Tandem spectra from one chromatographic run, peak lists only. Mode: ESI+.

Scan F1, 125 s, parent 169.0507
(107.085 311)
(108.035 352)
(109.061 290)
(111.044 326)
(115.931 285)
(141.053 301)
(145.052 342)
(155.080 295)
(159.068 337)
(169.049 1000)

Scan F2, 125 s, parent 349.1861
(87.105 673)
(154.063 644)
(159.094 529)
(185.080 846)
(186.086 1000)
(214.002 538)
(227.151 519)
(232.121 538)
(259.080 567)
(347.206 615)

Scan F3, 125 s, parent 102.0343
(79.016 1000)
(88.024 628)
(91.023 168)
(97.026 236)
(100.033 175)

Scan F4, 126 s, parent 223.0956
(141.959 61)
(142.019 48)
(159.967 38)
(160.979 39)
(161.093 37)
(177.016 40)
(205.080 38)
(209.043 47)
(211.051 54)
(223.096 1000)

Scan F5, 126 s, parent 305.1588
(85.030 97)
(97.026 116)
(98.974 116)
(101.064 103)
(137.059 320)
(183.118 107)
(199.161 99)
(247.065 97)
(253.184 112)
(305.156 1000)

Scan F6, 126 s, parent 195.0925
(124.058 728)
(127.037 803)
(135.081 1000)
(136.077 909)
(137.061 728)
(138.072 849)
(142.066 743)
(149.097 894)
(152.949 743)
(178.999 833)

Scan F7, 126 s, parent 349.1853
(153.060 140)
(171.103 150)
(224.033 157)
(227.057 138)
(232.964 148)
(236.094 167)
(243.006 150)
(300.048 169)
(306.164 153)
(349.183 1000)

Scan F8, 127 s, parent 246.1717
(113.101 851)
(114.091 881)
(117.053 881)
(129.972 1000)
(136.073 836)
(144.099 881)
(152.118 940)
(161.096 896)
(165.045 866)
(227.069 866)

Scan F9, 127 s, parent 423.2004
(124.051 153)
(137.054 171)
(154.063 158)
(223.095 1000)
(225.074 192)
(225.111 710)
(291.085 205)
(321.132 171)
(359.199 158)
(381.091 176)

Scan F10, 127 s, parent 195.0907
(89.064 194)
(113.960 184)
(123.989 200)
(138.068 513)
(148.971 147)
(150.095 162)
(154.974 356)
(154.991 162)
(184.043 188)
(195.091 1000)

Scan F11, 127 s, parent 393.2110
(194.127 144)
(195.091 194)
(205.082 162)
(224.048 135)
(228.048 149)
(239.051 158)
(249.116 133)
(257.062 131)
(373.100 169)
(393.210 1000)

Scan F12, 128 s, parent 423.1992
(137.061 77)
(139.037 101)
(199.040 83)
(205.087 115)
(223.094 1000)
(224.101 146)
(225.106 312)
(267.134 78)
(323.229 109)
(399.252 89)

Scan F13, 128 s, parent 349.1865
(154.061 118)
(185.085 150)
(186.086 210)
(235.041 118)
(271.022 135)
(279.016 118)
(303.135 126)
(312.053 131)
(347.211 118)
(349.185 1000)

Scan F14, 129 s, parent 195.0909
(93.068 93)
(121.066 101)
(131.082 80)
(138.066 172)
(151.040 81)
(152.956 81)
(154.966 95)
(184.083 90)
(186.079 78)
(195.090 1000)

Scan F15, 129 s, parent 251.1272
(85.100 148)
(109.055 168)
(136.052 194)
(145.102 197)
(183.043 206)
(193.985 165)
(205.040 181)
(210.020 171)
(215.142 200)
(251.126 1000)

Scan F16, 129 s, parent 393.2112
(83.085 166)
(111.045 157)
(165.053 126)
(193.082 131)
(198.093 129)
(220.009 155)
(223.099 152)
(226.144 126)
(332.076 131)
(393.212 1000)

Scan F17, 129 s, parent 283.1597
(89.064 338)
(137.063 239)
(139.049 251)
(151.035 213)
(221.114 255)
(223.094 1000)
(225.133 247)
(261.054 213)
(265.141 475)
(266.153 308)

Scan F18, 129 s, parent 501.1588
(191.069 112)
(237.040 128)
(241.152 144)
(242.052 104)
(256.118 115)
(282.771 108)
(339.072 115)
(389.188 110)
(398.135 146)
(501.156 1000)

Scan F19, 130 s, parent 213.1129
(97.067 453)
(125.989 862)
(151.069 390)
(167.009 465)
(167.070 736)
(179.026 472)
(195.103 409)
(201.090 421)
(203.084 440)
(213.112 1000)

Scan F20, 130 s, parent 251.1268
(133.081 192)
(172.993 151)
(179.066 192)
(183.043 212)
(192.033 189)
(228.960 165)
(233.118 212)
(235.013 202)
(241.108 219)
(251.125 1000)

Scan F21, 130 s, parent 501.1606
(229.071 185)
(283.163 340)
(299.146 219)
(300.123 229)
(301.128 195)
(407.116 182)
(410.073 236)
(455.250 199)
(484.158 205)
(501.157 1000)

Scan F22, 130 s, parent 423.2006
(123.043 361)
(137.985 172)
(139.040 160)
(183.099 172)
(223.095 1000)
(224.099 181)
(291.086 542)
(407.212 183)
(412.207 186)
(421.231 166)

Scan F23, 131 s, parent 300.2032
(116.074 710)
(127.041 663)
(149.141 589)
(223.057 589)
(272.065 710)
(277.081 589)
(280.077 644)
(283.174 1000)
(284.105 626)
(284.174 822)

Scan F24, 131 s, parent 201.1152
(95.095 555)
(119.088 555)
(139.076 691)
(139.973 618)
(140.108 573)
(155.108 545)
(159.964 773)
(175.036 1000)
(183.103 618)
(201.115 645)

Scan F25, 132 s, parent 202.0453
(127.974 74)
(140.102 71)
(146.043 72)
(155.110 55)
(156.138 62)
(158.122 166)
(159.969 67)
(175.031 99)
(183.037 67)
(202.045 1000)

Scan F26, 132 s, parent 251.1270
(112.047 116)
(152.067 207)
(161.055 129)
(181.079 108)
(181.122 122)
(195.059 108)
(222.118 137)
(235.098 120)
(242.073 116)
(251.125 1000)

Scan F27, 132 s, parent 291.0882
(116.066 302)
(123.047 284)
(139.041 1000)
(165.055 271)
(207.068 448)
(208.066 280)
(221.111 254)
(249.166 276)
(279.108 280)
(291.089 646)

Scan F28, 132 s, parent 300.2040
(97.065 263)
(133.087 372)
(137.060 372)
(200.092 241)
(239.147 244)
(259.064 274)
(268.107 365)
(283.176 1000)
(284.180 256)
(293.135 241)

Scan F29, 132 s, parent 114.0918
(96.085 123)
(114.093 1000)

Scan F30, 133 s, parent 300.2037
(89.059 150)
(133.086 427)
(137.061 155)
(177.110 250)
(185.046 198)
(211.063 153)
(219.024 181)
(241.167 181)
(268.072 265)
(283.175 1000)

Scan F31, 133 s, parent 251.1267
(139.039 108)
(142.986 88)
(169.065 91)
(187.090 144)
(201.005 118)
(209.075 100)
(217.104 100)
(238.009 91)
(247.927 113)
(251.126 1000)

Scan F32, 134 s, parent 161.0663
(87.047 184)
(125.056 309)
(125.987 188)
(126.044 250)
(127.039 263)
(139.004 181)
(139.051 207)
(143.078 421)
(143.963 273)
(161.064 1000)

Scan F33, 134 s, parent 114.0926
(92.985 181)
(96.994 93)
(97.063 129)
(114.092 1000)

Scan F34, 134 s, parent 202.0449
(113.054 51)
(123.083 48)
(127.046 54)
(140.106 93)
(158.119 72)
(166.126 60)
(167.066 52)
(175.032 125)
(181.053 57)
(202.044 1000)

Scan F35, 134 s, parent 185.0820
(110.071 194)
(139.082 192)
(140.067 239)
(144.004 186)
(145.938 183)
(153.054 527)
(167.069 197)
(167.108 245)
(169.083 183)
(185.079 1000)

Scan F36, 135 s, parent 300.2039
(137.060 651)
(155.071 366)
(177.109 354)
(217.073 337)
(257.254 554)
(259.064 583)
(268.064 731)
(277.077 583)
(283.180 1000)
(296.070 377)

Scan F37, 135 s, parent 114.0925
(87.065 127)
(93.953 103)
(97.067 103)
(102.007 182)
(111.965 94)
(114.092 1000)

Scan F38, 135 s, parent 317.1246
(132.136 667)
(149.056 865)
(150.134 508)
(194.054 1000)
(197.084 730)
(209.082 675)
(220.136 484)
(224.063 516)
(252.125 540)
(281.106 913)

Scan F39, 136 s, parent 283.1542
(129.093 309)
(137.131 276)
(164.943 244)
(181.090 281)
(198.039 252)
(223.108 240)
(252.033 293)
(264.179 244)
(270.066 248)
(283.154 1000)

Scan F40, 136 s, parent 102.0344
(79.020 869)
(84.960 277)
(86.097 209)
(88.024 1000)
(91.063 92)
(97.032 267)
(100.046 393)
(102.031 277)

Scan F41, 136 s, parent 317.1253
(97.102 480)
(112.085 599)
(133.044 472)
(171.048 472)
(185.085 536)
(195.070 480)
(209.086 827)
(227.094 1000)
(241.114 551)
(281.107 630)

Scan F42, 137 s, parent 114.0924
(86.059 125)
(93.025 152)
(96.083 147)
(102.019 135)
(114.092 1000)

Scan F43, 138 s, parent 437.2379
(163.034 234)
(164.072 234)
(187.030 210)
(222.107 261)
(223.095 206)
(251.124 309)
(268.085 330)
(287.112 244)
(304.134 206)
(437.239 1000)

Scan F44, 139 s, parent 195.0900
(131.978 34)
(137.024 39)
(137.059 35)
(138.068 121)
(151.034 33)
(163.036 59)
(174.053 43)
(183.032 40)
(192.033 35)
(195.089 1000)

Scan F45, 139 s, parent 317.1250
(91.042 402)
(170.055 455)
(185.084 455)
(194.059 1000)
(197.082 469)
(209.078 545)
(210.084 574)
(227.094 823)
(273.087 416)
(281.110 498)

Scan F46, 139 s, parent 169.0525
(93.030 318)
(125.057 600)
(130.013 287)
(133.002 405)
(141.052 256)
(146.039 292)
(151.074 267)
(155.031 354)
(156.068 405)
(169.052 1000)

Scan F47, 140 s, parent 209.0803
(95.052 234)
(133.108 192)
(149.060 220)
(150.097 210)
(167.105 217)
(177.064 203)
(183.045 220)
(191.069 203)
(194.062 223)
(209.078 1000)

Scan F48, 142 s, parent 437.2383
(193.083 76)
(209.076 76)
(241.147 132)
(250.075 75)
(262.103 80)
(265.118 99)
(314.003 79)
(342.077 79)
(343.108 75)
(437.236 1000)

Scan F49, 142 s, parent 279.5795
(158.996 219)
(162.093 229)
(185.081 525)
(211.061 448)
(221.037 222)
(231.018 219)
(232.066 222)
(249.006 232)
(259.066 1000)
(268.068 417)

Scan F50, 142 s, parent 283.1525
(115.078 251)
(119.090 243)
(141.100 251)
(146.027 243)
(151.038 295)
(187.076 239)
(259.014 271)
(259.064 255)
(261.070 255)
(283.151 1000)

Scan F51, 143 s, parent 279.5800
(107.046 348)
(153.051 328)
(170.069 313)
(183.076 354)
(223.054 374)
(259.062 803)
(268.066 1000)
(269.063 525)
(275.047 409)
(277.078 596)

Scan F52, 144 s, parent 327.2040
(84.044 285)
(89.060 513)
(97.029 307)
(110.011 290)
(133.088 746)
(221.083 303)
(230.082 324)
(262.106 312)
(285.283 417)
(327.201 1000)

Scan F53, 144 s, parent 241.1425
(95.054 177)
(123.062 214)
(151.040 191)
(165.094 177)
(167.071 189)
(176.963 186)
(184.075 183)
(222.088 229)
(223.132 286)
(241.142 1000)

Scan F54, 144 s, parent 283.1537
(137.104 170)
(153.052 211)
(161.055 159)
(223.102 182)
(241.934 165)
(262.052 162)
(264.127 170)
(265.143 206)
(281.136 162)
(283.154 1000)

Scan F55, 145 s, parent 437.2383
(183.145 116)
(226.090 105)
(239.089 102)
(251.128 126)
(252.128 111)
(283.059 98)
(307.252 114)
(417.229 102)
(421.239 100)
(437.236 1000)

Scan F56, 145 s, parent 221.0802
(90.894 349)
(148.018 363)
(155.024 301)
(161.055 397)
(180.029 343)
(181.002 370)
(181.994 452)
(192.997 521)
(218.071 534)
(221.081 1000)

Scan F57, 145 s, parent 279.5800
(127.041 1000)
(130.047 709)
(151.082 709)
(159.000 602)
(167.064 602)
(167.097 680)
(190.058 622)
(225.117 699)
(261.160 661)
(268.076 1000)

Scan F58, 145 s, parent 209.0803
(127.073 124)
(135.083 107)
(137.096 130)
(139.007 101)
(145.052 107)
(164.088 208)
(178.053 135)
(179.119 109)
(196.137 126)
(209.078 1000)

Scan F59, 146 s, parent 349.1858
(105.876 275)
(114.140 283)
(189.088 264)
(208.041 260)
(211.074 318)
(223.131 256)
(239.153 256)
(311.131 364)
(327.076 252)
(349.184 1000)

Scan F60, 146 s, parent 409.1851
(152.049 91)
(167.074 104)
(202.045 74)
(209.079 266)
(221.014 81)
(278.157 89)
(297.891 97)
(299.098 78)
(380.741 89)
(409.183 1000)

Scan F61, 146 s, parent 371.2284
(89.060 1000)
(113.057 379)
(133.087 665)
(154.083 391)
(177.111 876)
(197.060 379)
(212.111 422)
(249.119 379)
(283.176 373)
(322.064 478)

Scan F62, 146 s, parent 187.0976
(95.086 509)
(102.996 519)
(141.096 621)
(145.964 491)
(146.075 574)
(151.072 1000)
(152.954 509)
(163.950 537)
(169.089 898)
(185.008 528)

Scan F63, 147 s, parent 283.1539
(84.082 168)
(91.042 127)
(111.078 153)
(113.059 134)
(163.057 121)
(165.089 143)
(223.089 121)
(261.823 140)
(265.136 214)
(283.152 1000)

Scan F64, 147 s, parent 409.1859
(106.027 134)
(109.067 134)
(145.093 142)
(208.072 144)
(226.048 166)
(234.083 138)
(259.170 142)
(317.951 136)
(407.175 222)
(409.185 1000)

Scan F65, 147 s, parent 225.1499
(122.033 299)
(123.115 1000)
(141.959 476)
(151.074 290)
(165.090 312)
(189.121 485)
(193.019 312)
(196.078 303)
(207.136 641)
(213.048 299)

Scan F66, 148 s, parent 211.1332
(99.042 524)
(105.038 492)
(109.105 579)
(132.036 508)
(153.092 1000)
(155.147 484)
(156.992 500)
(169.022 492)
(169.081 563)
(193.129 849)

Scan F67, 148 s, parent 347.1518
(147.116 562)
(155.033 479)
(183.083 486)
(185.078 743)
(207.091 486)
(211.079 472)
(263.109 431)
(275.116 514)
(293.121 1000)
(311.130 528)

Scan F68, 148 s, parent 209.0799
(94.044 115)
(134.974 125)
(150.085 115)
(151.071 117)
(152.096 113)
(153.091 113)
(173.030 117)
(178.087 123)
(193.130 112)
(209.080 1000)

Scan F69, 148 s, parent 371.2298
(89.059 392)
(131.075 292)
(132.097 233)
(133.089 507)
(189.121 396)
(221.134 240)
(238.080 226)
(283.166 292)
(320.066 253)
(371.228 1000)

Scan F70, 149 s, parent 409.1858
(99.045 201)
(106.031 177)
(200.098 180)
(221.067 192)
(229.128 227)
(268.075 282)
(326.094 195)
(352.181 186)
(388.140 195)
(409.186 1000)

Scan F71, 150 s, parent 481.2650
(137.061 147)
(149.065 84)
(163.077 79)
(236.945 84)
(268.124 82)
(294.148 99)
(297.103 82)
(343.086 82)
(388.081 125)
(481.262 1000)

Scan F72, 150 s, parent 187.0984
(118.969 361)
(122.011 402)
(123.082 1000)
(141.094 539)
(143.103 367)
(143.973 379)
(144.999 343)
(152.976 379)
(169.085 858)
(187.096 497)

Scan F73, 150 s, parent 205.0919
(105.077 151)
(125.057 130)
(132.113 162)
(133.842 132)
(146.056 128)
(159.069 139)
(159.104 134)
(161.066 177)
(183.082 132)
(205.093 1000)

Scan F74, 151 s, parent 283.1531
(183.107 129)
(222.080 90)
(223.125 88)
(240.241 85)
(251.083 93)
(261.057 94)
(265.146 103)
(267.118 164)
(281.133 161)
(283.151 1000)

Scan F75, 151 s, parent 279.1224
(125.097 299)
(127.111 262)
(141.089 253)
(187.090 290)
(195.073 258)
(217.075 253)
(217.125 244)
(244.159 339)
(277.124 285)
(279.121 1000)

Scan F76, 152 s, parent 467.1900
(181.053 145)
(200.058 119)
(209.079 155)
(227.096 153)
(279.121 252)
(281.135 245)
(282.135 162)
(283.152 300)
(346.056 169)
(467.189 1000)

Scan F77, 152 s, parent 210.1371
(139.053 460)
(144.030 441)
(149.092 743)
(151.081 401)
(161.068 421)
(164.093 388)
(167.115 421)
(185.022 401)
(193.129 612)
(210.135 1000)

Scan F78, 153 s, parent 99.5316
(81.071 699)
(88.021 699)
(97.030 1000)

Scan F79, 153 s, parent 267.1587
(97.064 105)
(107.081 107)
(130.051 110)
(145.066 107)
(182.069 110)
(187.161 105)
(248.134 120)
(249.078 99)
(249.113 122)
(267.156 1000)

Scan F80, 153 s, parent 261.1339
(114.094 436)
(123.083 789)
(166.049 423)
(187.101 570)
(205.183 519)
(212.050 494)
(217.149 417)
(222.068 429)
(223.096 449)
(243.122 1000)

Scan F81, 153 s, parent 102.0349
(79.019 948)
(84.951 199)
(88.022 1000)
(90.002 303)
(91.028 327)
(91.044 261)
(97.032 398)
(99.026 460)

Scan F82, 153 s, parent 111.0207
(87.001 661)
(88.006 581)
(88.022 669)
(91.015 536)
(95.046 544)
(96.007 536)
(99.013 1000)
(100.012 679)
(106.038 581)
(109.011 634)

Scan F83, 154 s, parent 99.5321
(79.016 1000)
(87.003 702)
(97.006 860)

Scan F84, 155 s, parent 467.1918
(153.125 94)
(154.129 81)
(167.069 81)
(200.036 90)
(225.104 82)
(281.133 271)
(283.152 314)
(342.055 86)
(348.095 90)
(467.189 1000)

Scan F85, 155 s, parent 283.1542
(99.045 184)
(119.090 141)
(151.042 186)
(158.997 172)
(161.095 145)
(242.086 159)
(251.085 287)
(265.141 153)
(271.904 171)
(283.154 1000)

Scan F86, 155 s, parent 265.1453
(109.101 323)
(119.090 228)
(187.120 291)
(191.104 201)
(205.114 189)
(242.104 189)
(249.117 326)
(252.079 213)
(253.077 192)
(265.143 1000)

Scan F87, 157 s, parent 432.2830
(89.061 219)
(133.085 204)
(177.111 257)
(249.103 91)
(265.140 94)
(298.080 107)
(415.253 1000)
(416.264 229)
(417.263 176)
(432.281 535)

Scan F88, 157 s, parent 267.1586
(135.078 134)
(149.061 150)
(207.054 143)
(221.115 150)
(236.104 155)
(249.112 605)
(249.151 178)
(256.061 160)
(265.105 143)
(267.155 1000)

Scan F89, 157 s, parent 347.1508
(163.075 472)
(183.080 336)
(211.078 611)
(212.082 341)
(218.091 437)
(233.092 476)
(250.093 485)
(251.108 764)
(280.077 345)
(311.131 1000)

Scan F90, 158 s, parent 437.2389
(112.073 20)
(122.101 23)
(151.074 21)
(180.071 20)
(195.032 20)
(196.943 22)
(280.150 23)
(285.923 26)
(383.068 24)
(437.237 1000)

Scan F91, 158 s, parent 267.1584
(109.099 182)
(131.109 194)
(160.117 228)
(163.039 182)
(184.019 185)
(199.071 185)
(237.086 217)
(249.113 717)
(250.112 520)
(267.157 1000)

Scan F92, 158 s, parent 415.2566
(89.059 332)
(115.040 518)
(131.047 323)
(138.102 323)
(145.049 341)
(177.111 304)
(214.072 309)
(225.089 309)
(287.085 350)
(415.250 1000)

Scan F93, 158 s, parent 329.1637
(107.050 731)
(108.051 688)
(149.096 648)
(173.058 340)
(185.099 304)
(216.105 285)
(233.087 344)
(246.150 304)
(269.138 1000)
(271.143 466)

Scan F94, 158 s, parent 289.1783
(153.139 178)
(154.121 382)
(161.058 160)
(197.123 173)
(230.146 155)
(246.167 1000)
(259.109 183)
(267.840 163)
(271.164 298)
(283.290 181)

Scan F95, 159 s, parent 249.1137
(110.013 165)
(146.022 146)
(163.029 178)
(184.056 266)
(213.114 294)
(219.096 159)
(220.047 159)
(228.061 221)
(231.101 197)
(249.112 1000)

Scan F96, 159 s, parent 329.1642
(107.051 1000)
(149.098 446)
(161.093 363)
(173.056 317)
(184.065 274)
(197.096 317)
(205.120 297)
(215.075 310)
(269.136 627)
(329.163 287)

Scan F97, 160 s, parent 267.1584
(158.074 159)
(159.081 208)
(167.105 107)
(176.080 113)
(187.076 114)
(220.118 167)
(231.095 168)
(249.112 1000)
(250.115 323)
(267.157 687)

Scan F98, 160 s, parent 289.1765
(101.060 424)
(127.118 438)
(136.108 472)
(154.123 653)
(164.080 417)
(174.071 438)
(213.153 521)
(243.096 493)
(246.174 1000)
(271.167 896)

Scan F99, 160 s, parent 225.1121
(121.103 323)
(135.076 313)
(139.107 318)
(149.099 313)
(159.969 492)
(167.069 557)
(176.072 393)
(206.090 333)
(207.141 627)
(225.108 1000)

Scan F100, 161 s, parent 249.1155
(111.084 152)
(159.076 166)
(167.108 150)
(175.097 198)
(185.116 167)
(195.104 159)
(207.058 129)
(213.111 290)
(231.123 478)
(249.112 1000)

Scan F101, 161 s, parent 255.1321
(99.048 203)
(130.094 206)
(137.056 296)
(173.095 196)
(181.122 181)
(195.099 1000)
(196.103 274)
(223.129 187)
(236.139 193)
(255.129 704)

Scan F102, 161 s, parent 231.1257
(147.070 450)
(157.089 617)
(184.218 367)
(185.118 556)
(192.075 395)
(195.093 550)
(200.117 450)
(212.090 355)
(213.106 572)
(231.126 1000)

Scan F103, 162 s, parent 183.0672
(95.047 198)
(97.969 365)
(123.045 519)
(137.028 226)
(151.047 223)
(155.069 371)
(159.973 271)
(165.094 377)
(172.062 208)
(183.065 1000)

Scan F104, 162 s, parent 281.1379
(95.081 182)
(121.105 188)
(164.090 200)
(221.126 203)
(223.094 200)
(230.069 225)
(242.084 286)
(245.118 203)
(260.100 203)
(281.138 1000)

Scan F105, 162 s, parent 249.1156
(121.103 155)
(157.086 298)
(173.068 134)
(187.077 171)
(191.101 153)
(213.115 704)
(214.113 167)
(227.098 118)
(231.123 1000)
(249.116 928)

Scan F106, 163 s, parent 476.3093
(103.040 134)
(121.098 130)
(133.087 218)
(191.105 167)
(222.142 128)
(249.120 136)
(251.127 155)
(267.155 316)
(459.282 812)
(476.305 1000)

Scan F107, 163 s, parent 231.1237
(111.080 245)
(157.084 324)
(158.046 162)
(175.095 235)
(177.090 150)
(185.113 168)
(213.113 170)
(214.110 150)
(223.088 227)
(231.123 1000)

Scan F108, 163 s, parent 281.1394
(120.996 471)
(177.058 522)
(183.087 536)
(202.087 464)
(218.027 536)
(256.970 486)
(262.045 457)
(263.093 703)
(263.125 630)
(281.136 1000)

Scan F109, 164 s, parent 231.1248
(138.044 409)
(139.107 357)
(149.098 549)
(157.083 1000)
(162.085 404)
(185.164 352)
(209.090 580)
(213.112 611)
(223.099 534)
(231.126 834)

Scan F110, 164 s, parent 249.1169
(111.083 159)
(157.088 375)
(175.095 264)
(177.169 114)
(185.061 113)
(195.098 155)
(213.113 589)
(231.124 546)
(232.127 233)
(249.114 1000)

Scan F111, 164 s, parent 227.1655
(109.101 181)
(141.091 184)
(143.958 194)
(151.057 223)
(153.087 181)
(186.957 255)
(208.770 194)
(209.156 1000)
(214.069 181)
(227.167 320)

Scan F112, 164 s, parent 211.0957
(101.063 307)
(105.033 382)
(117.055 302)
(165.053 673)
(167.016 377)
(167.075 387)
(175.114 352)
(193.121 578)
(202.090 322)
(211.095 1000)

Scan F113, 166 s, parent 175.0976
(83.085 99)
(111.081 242)
(118.067 84)
(124.020 105)
(129.092 143)
(139.076 149)
(151.062 115)
(157.086 1000)
(158.092 157)
(175.099 793)

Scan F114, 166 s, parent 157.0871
(83.087 514)
(87.079 280)
(93.068 268)
(95.093 268)
(111.080 1000)
(136.028 255)
(139.075 827)
(146.039 230)
(147.034 239)
(157.090 572)

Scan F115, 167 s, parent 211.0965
(101.056 517)
(125.982 500)
(145.071 549)
(149.057 853)
(157.108 517)
(165.055 533)
(167.072 1000)
(177.029 517)
(192.085 524)
(211.093 656)

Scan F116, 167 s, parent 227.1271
(100.930 56)
(122.106 91)
(167.071 60)
(201.107 55)
(205.026 52)
(209.155 242)
(209.922 52)
(210.153 95)
(213.039 83)
(227.125 1000)

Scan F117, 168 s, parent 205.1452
(95.019 61)
(95.086 136)
(97.066 247)
(122.013 73)
(123.079 150)
(141.092 1000)
(142.096 141)
(169.123 52)
(187.133 469)
(205.144 120)

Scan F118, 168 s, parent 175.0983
(129.091 325)
(143.067 184)
(151.055 216)
(154.063 201)
(157.085 710)
(158.009 181)
(158.091 299)
(161.098 184)
(165.089 181)
(175.098 1000)

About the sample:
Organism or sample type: Homo sapiens
Mass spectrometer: maXis
Method: maXis Impact, ESI positive
Time: 4 months after first collection (Time2)
Material: phone surface swab
Extract: ethanol-water (1:1)
Study: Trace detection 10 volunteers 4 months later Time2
